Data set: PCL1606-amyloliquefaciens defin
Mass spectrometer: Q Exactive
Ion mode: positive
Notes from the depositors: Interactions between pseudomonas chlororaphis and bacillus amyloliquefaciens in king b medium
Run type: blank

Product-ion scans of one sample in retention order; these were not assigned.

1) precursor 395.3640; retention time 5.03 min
395.363[100%],197.201[59%],377.353[39%],180.175[5%],198.186[4%],83.086[1%],97.101[1%],107.085[1%],121.101[1%],81.070[1%]

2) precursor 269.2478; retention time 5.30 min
109.101[100%],123.117[73%],95.085[34%],137.132[33%],149.133[29%],83.086[28%],111.117[25%],191.180[23%],233.227[22%],127.112[22%]

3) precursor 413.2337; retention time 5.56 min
413.233[100%],301.108[55%],242.095[28%],188.983[13%],115.075[2%],129.969[2%],123.115[2%],80.948[2%],218.981[2%],203.805[2%]

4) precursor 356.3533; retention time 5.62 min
338.342[100%],97.101[40%],83.086[39%],321.315[35%],95.086[27%],81.070[23%],303.305[22%],135.117[21%],111.117[20%],109.101[18%]

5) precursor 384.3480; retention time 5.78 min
338.342[100%],97.101[34%],321.315[33%],83.086[33%],95.086[26%],303.305[23%],81.070[21%],109.101[19%],135.117[18%],121.101[17%]

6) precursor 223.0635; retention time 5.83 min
223.064[100%],164.082[72%],140.961[34%],112.967[33%],89.060[29%],207.932[18%],88.101[17%],144.032[17%],101.899[15%],90.948[15%]

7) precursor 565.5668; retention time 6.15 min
282.279[100%],310.310[94%],281.295[31%],309.326[28%],299.306[22%],327.337[18%],565.567[13%],207.919[1%],94.879[1%],337.014[1%]

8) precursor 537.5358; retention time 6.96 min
282.279[100%],281.295[28%],299.306[17%],537.534[5%],300.063[2%]

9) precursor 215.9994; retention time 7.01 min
87.977[100%],173.989[56%],107.967[3%],115.087[3%],123.081[3%],187.839[3%],88.916[3%]

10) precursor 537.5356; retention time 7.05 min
282.279[100%],281.295[26%],299.305[18%],537.536[5%]

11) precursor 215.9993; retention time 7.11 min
87.977[100%],173.989[54%],134.071[4%],156.929[3%],151.940[3%],140.886[3%]

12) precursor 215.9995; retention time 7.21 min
87.977[100%],173.989[61%],110.086[2%]

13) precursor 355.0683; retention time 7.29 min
91.057[100%],285.009[84%],355.070[51%],268.978[22%],303.020[9%],114.074[3%],324.881[2%]

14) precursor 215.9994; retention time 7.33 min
87.977[100%],173.989[62%],175.099[3%],123.081[3%],75.055[2%]

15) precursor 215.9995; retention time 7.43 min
87.977[100%],173.989[62%],101.129[3%]

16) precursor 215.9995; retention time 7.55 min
87.977[100%],173.989[68%],188.118[3%],126.078[3%]

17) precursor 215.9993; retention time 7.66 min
87.977[100%],173.989[60%],175.098[5%],176.105[3%],140.936[3%],91.911[3%]

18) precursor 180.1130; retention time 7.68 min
180.113[100%],138.103[64%],121.076[15%],163.087[12%],139.086[10%],162.102[8%],97.076[8%],124.087[8%],135.092[5%],139.097[5%]

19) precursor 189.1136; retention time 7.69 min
189.114[100%],172.087[24%],148.087[14%],149.071[4%],147.092[3%],107.060[3%],131.060[2%],149.095[1%],162.103[1%],106.905[1%]

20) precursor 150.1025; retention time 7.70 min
150.103[100%],110.084[24%],109.076[21%],133.076[15%],110.060[6%],123.092[3%],107.060[1%],92.050[1%],83.061[1%],82.065[1%]

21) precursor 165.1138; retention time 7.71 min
148.087[100%],165.114[98%],107.060[66%],83.061[59%],124.087[43%],123.092[6%],125.071[3%],147.092[2%]
